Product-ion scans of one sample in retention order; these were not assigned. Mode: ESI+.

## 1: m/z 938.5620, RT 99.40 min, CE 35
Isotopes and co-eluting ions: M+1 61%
904.408 / 100
740.383 / 12
886.514 / 8

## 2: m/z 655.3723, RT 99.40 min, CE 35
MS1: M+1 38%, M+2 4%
597.423 / 100
598.539 / 38
549.376 / 32
563.424 / 21
637.484 / 14
491.369 / 11
550.510 / 11
539.354 / 9
564.418 / 6
505.498 / 4
457.351 / 4

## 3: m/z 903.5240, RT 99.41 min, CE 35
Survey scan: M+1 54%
471.342 / 100
575.514 / 92
557.598 / 37
721.485 / 23
739.412 / 21
453.449 / 19
635.348 / 14
885.389 / 11
703.597 / 9
472.351 / 6
867.574 / 6
693.627 / 5
539.586 / 4
886.298 / 4

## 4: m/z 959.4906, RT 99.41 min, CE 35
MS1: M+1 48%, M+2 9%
796.492 / 100
797.553 / 40
795.632 / 35
943.708 / 18
527.208 / 12
471.314 / 10
942.618 / 7
527.975 / 7
472.168 / 7
528.664 / 6
789.942 / 5
473.271 / 5
598.798 / 4
523.133 / 4

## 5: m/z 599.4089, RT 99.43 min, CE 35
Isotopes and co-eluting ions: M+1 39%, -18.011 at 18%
581.449 / 100
563.602 / 27
377.329 / 25
431.378 / 25
541.399 / 22
417.432 / 18
507.334 / 12
365.377 / 12
383.375 / 11
557.385 / 11
233.202 / 10
209.230 / 10
221.120 / 10
459.394 / 9

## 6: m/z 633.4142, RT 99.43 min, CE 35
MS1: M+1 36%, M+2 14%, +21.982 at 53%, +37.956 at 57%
614.566 / 100
615.540 / 90
573.527 / 20
575.563 / 17
597.321 / 12
587.616 / 11
443.477 / 9
596.232 / 9
477.440 / 9
386.393 / 8
451.279 / 8
303.288 / 7
572.394 / 7
418.783 / 7

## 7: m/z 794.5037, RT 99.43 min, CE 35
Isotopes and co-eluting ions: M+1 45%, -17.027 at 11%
776.642 / 100
775.670 / 99
735.867 / 67
679.492 / 61
627.258 / 45
729.895 / 36
777.451 / 30
751.931 / 27
734.131 / 26
419.502 / 25
563.962 / 24
500.368 / 22
509.551 / 22
748.075 / 22

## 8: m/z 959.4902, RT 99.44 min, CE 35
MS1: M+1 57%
796.540 / 100
797.505 / 36
795.472 / 24
471.357 / 16
472.265 / 16
528.408 / 9
527.187 / 8
943.378 / 7
529.404 / 5
924.721 / 4
916.009 / 4
942.597 / 4
805.461 / 3

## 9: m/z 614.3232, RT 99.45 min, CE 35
463.438 / 100
595.427 / 81
521.440 / 16
596.466 / 16
464.514 / 16
567.408 / 12
569.059 / 12
572.296 / 11
493.118 / 10
583.192 / 9
555.474 / 9
556.534 / 8
570.174 / 8
585.385 / 7

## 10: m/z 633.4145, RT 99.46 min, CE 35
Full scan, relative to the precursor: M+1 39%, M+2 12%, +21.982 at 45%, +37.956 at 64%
615.372 / 100
614.401 / 42
575.636 / 17
407.396 / 11
559.387 / 10
406.234 / 10
419.734 / 10
596.293 / 9
293.080 / 8
574.439 / 8
543.485 / 8
295.190 / 7
335.272 / 7
586.580 / 7

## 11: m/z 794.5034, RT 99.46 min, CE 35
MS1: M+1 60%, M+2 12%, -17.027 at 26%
613.467 / 100
775.777 / 51
577.399 / 43
733.733 / 41
747.851 / 39
751.224 / 35
719.550 / 28
776.456 / 27
672.463 / 22
628.639 / 21
591.982 / 20
639.652 / 19
462.675 / 19
765.406 / 19

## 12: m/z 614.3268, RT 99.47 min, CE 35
463.363 / 100
595.466 / 68
596.619 / 17
464.324 / 12
469.430 / 12
556.731 / 8
555.636 / 8
597.635 / 7
533.582 / 6
583.979 / 6
479.551 / 6
538.922 / 6
557.650 / 5
567.620 / 5

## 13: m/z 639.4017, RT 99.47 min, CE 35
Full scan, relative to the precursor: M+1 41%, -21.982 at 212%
621.506 / 100
581.451 / 92
622.532 / 42
563.434 / 39
582.546 / 34
547.457 / 26
564.479 / 17
533.351 / 16
515.475 / 9
389.303 / 9
457.382 / 6
406.980 / 6
603.606 / 6
548.498 / 5

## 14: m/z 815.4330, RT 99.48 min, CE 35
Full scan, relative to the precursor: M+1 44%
797.628 / 100
507.311 / 65
796.593 / 57
565.219 / 49
798.731 / 24
755.364 / 24
768.463 / 23
787.019 / 22
555.478 / 22
317.149 / 20
634.335 / 19
739.930 / 18
607.298 / 17
754.231 / 17

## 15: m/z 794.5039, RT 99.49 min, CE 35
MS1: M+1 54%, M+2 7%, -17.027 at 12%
777.859 / 100
613.791 / 80
759.776 / 44
551.439 / 41
735.633 / 37
577.569 / 30
723.507 / 30
675.807 / 26
749.821 / 24
749.194 / 24
746.911 / 23
762.757 / 22
473.210 / 20
423.467 / 20

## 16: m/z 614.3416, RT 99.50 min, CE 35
463.447 / 100
595.504 / 83
596.501 / 24
464.442 / 20
597.476 / 20
535.490 / 13
567.424 / 10
540.259 / 8
555.402 / 8
467.479 / 8
554.744 / 8
299.694 / 8
347.401 / 8
461.484 / 7

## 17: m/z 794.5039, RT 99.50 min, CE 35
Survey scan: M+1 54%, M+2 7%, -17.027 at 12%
778.055 / 100
397.034 / 43
613.761 / 41
543.722 / 36
515.429 / 33
750.059 / 31
682.794 / 30
638.728 / 29
623.614 / 26
767.860 / 26
750.842 / 25
606.643 / 24
511.226 / 24
664.857 / 23

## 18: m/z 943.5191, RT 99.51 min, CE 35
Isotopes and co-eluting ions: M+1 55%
779.588 / 100
780.577 / 41
455.326 / 24
511.335 / 20
615.585 / 10
456.396 / 4
512.424 / 4
616.550 / 3

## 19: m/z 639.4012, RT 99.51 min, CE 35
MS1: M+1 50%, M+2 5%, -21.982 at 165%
621.470 / 100
581.495 / 79
622.481 / 41
563.412 / 33
582.529 / 29
547.453 / 26
564.549 / 16
533.424 / 13
515.453 / 11
548.588 / 10
389.355 / 8
611.477 / 7
406.787 / 7
534.459 / 6

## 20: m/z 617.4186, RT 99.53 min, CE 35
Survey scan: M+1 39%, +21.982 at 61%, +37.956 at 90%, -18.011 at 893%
598.426 / 100
599.608 / 30
430.409 / 14
558.488 / 13
429.405 / 8
559.468 / 7
390.411 / 7
580.431 / 6
299.144 / 5
377.312 / 5
391.331 / 5
557.550 / 5
247.226 / 4
261.269 / 4

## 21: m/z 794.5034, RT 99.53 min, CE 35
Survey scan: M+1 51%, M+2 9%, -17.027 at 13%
681.691 / 100
777.509 / 97
613.446 / 78
423.157 / 67
614.854 / 60
737.496 / 46
469.360 / 41
776.794 / 36
746.288 / 34
492.464 / 33
707.465 / 31
335.185 / 30
357.228 / 29
557.726 / 28

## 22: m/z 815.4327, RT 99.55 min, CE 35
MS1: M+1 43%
507.266 / 100
565.553 / 38
508.340 / 38
798.523 / 31
797.818 / 26
797.156 / 21
685.737 / 18
719.492 / 16
745.337 / 16
681.432 / 15
566.328 / 13
758.693 / 12
457.476 / 11
532.204 / 11

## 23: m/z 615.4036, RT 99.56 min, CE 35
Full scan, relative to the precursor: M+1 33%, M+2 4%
598.480 / 100
599.487 / 23
430.432 / 22
558.585 / 20
262.287 / 6
431.433 / 5
580.505 / 5
247.153 / 5
556.458 / 5
429.140 / 5
559.549 / 4
390.413 / 4
261.215 / 4
273.328 / 4

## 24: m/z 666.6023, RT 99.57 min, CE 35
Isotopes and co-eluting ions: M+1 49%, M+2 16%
648.624 / 100
412.471 / 65
649.554 / 64
336.408 / 49
610.462 / 33
567.625 / 28
541.868 / 26
472.447 / 26
607.341 / 22
343.721 / 20
586.487 / 19
467.369 / 18
560.478 / 17
378.433 / 15

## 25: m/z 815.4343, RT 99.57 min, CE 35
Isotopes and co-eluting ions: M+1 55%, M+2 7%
507.279 / 100
565.365 / 68
797.631 / 38
566.387 / 22
798.703 / 18
508.302 / 14
757.693 / 12
771.156 / 12
563.550 / 11
659.647 / 8
617.499 / 8
681.488 / 8
553.283 / 8
758.935 / 8

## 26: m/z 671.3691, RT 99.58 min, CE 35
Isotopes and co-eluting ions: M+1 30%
613.396 / 100
565.347 / 26
579.430 / 10
653.362 / 9
473.235 / 6
555.562 / 5
507.597 / 4
625.317 / 4
652.379 / 3
506.986 / 3
559.463 / 3

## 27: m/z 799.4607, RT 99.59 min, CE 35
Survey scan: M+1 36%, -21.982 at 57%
491.330 / 100
549.375 / 31
331.319 / 4

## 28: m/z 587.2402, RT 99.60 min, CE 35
397.149 / 100
568.398 / 25
569.456 / 16
529.645 / 9
537.116 / 8
437.322 / 6
541.377 / 5
551.381 / 5

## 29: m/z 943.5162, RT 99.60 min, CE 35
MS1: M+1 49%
779.593 / 100
780.578 / 38
455.306 / 32
511.351 / 28
615.591 / 11
456.346 / 7
512.492 / 6
347.323 / 3
616.654 / 3

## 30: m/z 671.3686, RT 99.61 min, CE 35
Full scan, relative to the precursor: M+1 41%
613.474 / 100
565.415 / 17
579.441 / 12
507.297 / 10
653.630 / 9
340.394 / 8
473.393 / 5
652.561 / 4
555.469 / 4
638.837 / 4
512.425 / 3

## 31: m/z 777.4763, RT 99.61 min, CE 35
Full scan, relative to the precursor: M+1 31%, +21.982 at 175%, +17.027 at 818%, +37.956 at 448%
759.516 / 100
735.757 / 72
733.775 / 36
625.042 / 31
615.738 / 31
698.349 / 30
760.498 / 30
701.611 / 28
519.587 / 26
731.283 / 26
513.563 / 24
722.917 / 23
609.493 / 22
415.446 / 21

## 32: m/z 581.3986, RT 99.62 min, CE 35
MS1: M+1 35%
563.475 / 100
413.332 / 29
523.373 / 18
395.441 / 12
481.482 / 11
311.281 / 11
505.492 / 10
539.522 / 10
269.253 / 9
299.246 / 9
463.477 / 8
562.639 / 7
287.016 / 7
545.499 / 6

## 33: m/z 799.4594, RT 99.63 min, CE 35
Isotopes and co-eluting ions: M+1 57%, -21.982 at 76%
491.321 / 100
549.407 / 31
331.294 / 4

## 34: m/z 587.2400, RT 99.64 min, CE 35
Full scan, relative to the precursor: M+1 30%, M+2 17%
397.188 / 100
568.418 / 28
569.475 / 18
551.436 / 6
499.549 / 4
559.650 / 3
350.348 / 3
555.280 / 3

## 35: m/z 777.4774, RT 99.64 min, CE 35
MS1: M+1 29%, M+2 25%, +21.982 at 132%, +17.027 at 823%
759.614 / 100
758.659 / 49
591.323 / 43
604.668 / 32
613.475 / 24
588.885 / 22
687.551 / 21
635.538 / 17
619.524 / 16
609.006 / 16
541.455 / 15
746.430 / 14
534.192 / 13
468.362 / 13

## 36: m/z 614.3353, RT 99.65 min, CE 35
595.419 / 100
463.320 / 32
596.406 / 28
464.464 / 18
555.538 / 16
582.403 / 8
427.055 / 8
539.673 / 8
553.647 / 8
537.559 / 7
396.881 / 7
521.324 / 7
526.373 / 7
511.571 / 6

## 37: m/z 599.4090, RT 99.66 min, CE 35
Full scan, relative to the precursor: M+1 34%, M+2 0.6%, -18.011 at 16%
581.480 / 100
582.470 / 41
377.267 / 30
431.363 / 24
541.457 / 22
563.430 / 17
459.362 / 15
417.362 / 14
209.188 / 13
365.368 / 13
542.546 / 11
507.415 / 11
391.291 / 10
557.485 / 10

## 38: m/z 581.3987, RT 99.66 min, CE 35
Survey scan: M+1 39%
563.527 / 100
413.332 / 34
523.504 / 21
395.333 / 18
481.494 / 14
539.445 / 12
299.229 / 12
545.531 / 11
311.279 / 10
505.565 / 10
373.252 / 9
287.259 / 7
562.436 / 7
538.532 / 7

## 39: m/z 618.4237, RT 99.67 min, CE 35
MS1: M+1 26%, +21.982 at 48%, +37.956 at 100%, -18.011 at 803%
599.473 / 100
600.468 / 45
559.531 / 20
515.424 / 10
431.447 / 9
560.515 / 9
517.527 / 8
377.221 / 8
558.801 / 8
589.535 / 7
525.491 / 7
390.387 / 7
349.256 / 6
571.495 / 6

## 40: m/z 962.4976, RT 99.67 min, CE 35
797.503 / 100
798.595 / 32
796.503 / 29
943.583 / 19
529.328 / 17
625.446 / 13
472.338 / 11
473.359 / 10
528.473 / 10
944.610 / 9
795.433 / 8
471.262 / 6
527.303 / 6
643.067 / 5

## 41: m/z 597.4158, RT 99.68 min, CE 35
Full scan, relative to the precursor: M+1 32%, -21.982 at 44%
291.304 / 100
579.595 / 16
273.186 / 9
578.581 / 7
539.485 / 6
365.341 / 5
429.469 / 4
223.127 / 3

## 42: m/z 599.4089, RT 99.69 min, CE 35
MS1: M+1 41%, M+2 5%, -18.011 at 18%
581.545 / 100
377.162 / 33
582.546 / 29
431.390 / 27
541.428 / 27
563.454 / 25
209.143 / 20
233.191 / 16
507.317 / 16
417.359 / 14
557.413 / 14
459.487 / 11
221.204 / 11
311.207 / 11

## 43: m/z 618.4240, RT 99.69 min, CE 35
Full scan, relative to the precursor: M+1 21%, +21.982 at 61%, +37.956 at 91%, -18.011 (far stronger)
599.422 / 100
600.553 / 41
559.523 / 22
525.576 / 11
581.424 / 8
285.068 / 6
439.489 / 5
556.038 / 5
275.281 / 4
543.383 / 4
430.409 / 4
278.213 / 4
500.512 / 4
445.136 / 4

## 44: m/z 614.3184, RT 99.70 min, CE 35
595.469 / 100
463.447 / 31
596.598 / 31
357.240 / 19
577.514 / 16
509.545 / 14
567.370 / 13
445.429 / 11
585.429 / 10
427.417 / 10
356.396 / 9
597.361 / 9
351.115 / 8
568.596 / 8

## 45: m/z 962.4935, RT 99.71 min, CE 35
797.519 / 100
796.628 / 35
798.481 / 24
943.703 / 22
625.527 / 15
529.344 / 15
528.061 / 13
472.271 / 11
473.301 / 9
471.357 / 7
642.788 / 7
795.483 / 6
915.995 / 4
944.780 / 3

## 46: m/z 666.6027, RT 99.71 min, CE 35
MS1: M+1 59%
649.508 / 100
609.766 / 35
607.603 / 35
495.300 / 19
415.407 / 18
631.744 / 17
580.923 / 16
477.675 / 16
650.703 / 15
399.419 / 14
466.482 / 13
638.186 / 13
362.394 / 12
324.672 / 12

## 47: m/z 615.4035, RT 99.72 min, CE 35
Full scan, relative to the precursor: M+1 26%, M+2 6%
597.439 / 100
429.418 / 24
557.461 / 19
261.266 / 7
579.502 / 7
377.287 / 6
447.281 / 6
247.155 / 6
363.284 / 5
523.371 / 5
539.499 / 4
285.217 / 4
221.183 / 4
311.301 / 4

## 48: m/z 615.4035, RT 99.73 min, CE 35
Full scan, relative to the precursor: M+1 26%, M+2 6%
597.494 / 100
598.543 / 37
429.335 / 19
557.372 / 17
430.380 / 7
377.342 / 6
261.225 / 6
299.358 / 6
221.140 / 6
558.565 / 5
389.363 / 5
247.191 / 5
311.279 / 5
579.438 / 5

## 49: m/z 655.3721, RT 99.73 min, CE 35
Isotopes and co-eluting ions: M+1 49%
597.422 / 100
549.478 / 38
563.441 / 21
636.454 / 18
637.478 / 16
539.527 / 14
491.407 / 11
505.473 / 6
457.422 / 4
623.284 / 4

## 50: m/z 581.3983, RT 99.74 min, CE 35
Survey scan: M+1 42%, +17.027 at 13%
564.523 / 100
565.466 / 90
395.369 / 83
491.419 / 33
540.482 / 22
523.844 / 21
414.226 / 20
394.420 / 20
509.350 / 18
425.247 / 17
221.132 / 13
524.533 / 13
508.466 / 12
490.513 / 12

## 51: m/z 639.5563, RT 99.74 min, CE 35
581.450 / 100
621.471 / 100
563.437 / 41
547.428 / 26
533.503 / 14
579.432 / 10
597.388 / 10
515.427 / 9
607.224 / 7
611.462 / 7
389.418 / 6
371.330 / 6
603.591 / 6
580.704 / 6

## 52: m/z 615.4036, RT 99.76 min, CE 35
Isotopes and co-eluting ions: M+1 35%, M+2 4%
597.449 / 100
557.477 / 18
429.342 / 17
261.156 / 6
377.363 / 6
389.352 / 6
523.312 / 5
351.128 / 5
285.250 / 5
221.172 / 4
497.369 / 4
445.453 / 4
287.316 / 3
363.206 / 3

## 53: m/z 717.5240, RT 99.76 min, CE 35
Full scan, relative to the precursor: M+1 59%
493.454 / 100
465.302 / 33
698.744 / 8
699.611 / 7
555.528 / 7
494.432 / 6
335.223 / 5
658.861 / 4
561.428 / 4
505.614 / 4
544.933 / 3
631.661 / 3
515.418 / 3

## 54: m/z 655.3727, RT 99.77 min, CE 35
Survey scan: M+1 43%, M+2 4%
597.415 / 100
549.410 / 26
563.400 / 19
636.517 / 18
637.491 / 13
539.467 / 11
491.446 / 9
505.424 / 7
623.377 / 4

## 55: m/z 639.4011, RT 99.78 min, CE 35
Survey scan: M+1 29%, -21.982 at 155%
581.456 / 100
621.492 / 90
563.476 / 38
547.519 / 29
620.779 / 14
533.485 / 14
389.416 / 13
611.461 / 13
597.384 / 11
489.359 / 10
406.821 / 9
515.427 / 9
475.465 / 6
579.458 / 6

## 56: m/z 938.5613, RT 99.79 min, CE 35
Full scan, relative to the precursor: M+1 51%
903.405 / 100
739.484 / 19
885.349 / 13
920.483 / 10
575.615 / 9
919.477 / 8
471.436 / 6
721.536 / 5
417.333 / 4
607.365 / 3
627.605 / 3
806.948 / 3
557.525 / 3

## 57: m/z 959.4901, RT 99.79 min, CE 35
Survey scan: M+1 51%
795.513 / 100
471.322 / 18
527.290 / 15

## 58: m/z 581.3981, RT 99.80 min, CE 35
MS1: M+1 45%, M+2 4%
564.527 / 100
565.487 / 89
395.362 / 47
491.547 / 41
490.377 / 40
524.543 / 19
221.150 / 18
414.315 / 16
413.397 / 16
311.341 / 13
247.303 / 13
377.303 / 12
425.402 / 11
540.346 / 11

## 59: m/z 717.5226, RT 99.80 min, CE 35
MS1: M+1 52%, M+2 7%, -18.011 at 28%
493.479 / 100
465.389 / 40
699.609 / 23
698.783 / 15
545.477 / 10
405.284 / 9
386.340 / 7
401.034 / 5
700.487 / 5
209.158 / 5
617.459 / 5
329.390 / 5
435.310 / 5
563.680 / 4

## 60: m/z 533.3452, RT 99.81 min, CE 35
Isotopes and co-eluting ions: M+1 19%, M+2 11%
515.544 / 100
514.589 / 44
475.454 / 28
473.433 / 28
487.337 / 25
445.466 / 20
433.210 / 18
497.318 / 17
423.497 / 14
459.125 / 14
419.651 / 13
211.238 / 11
441.697 / 10
477.333 / 10

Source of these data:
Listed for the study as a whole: Petroselinum crispum, blank sample
Mass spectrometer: LTQ-FT (Thermo Fisher Scientific)
Sample: tissue: shoot; cultivar: Paramount; organism: Petroselinum crispum; treatment: cultivation shelf grown
Study: LC-MS analysis of parsley
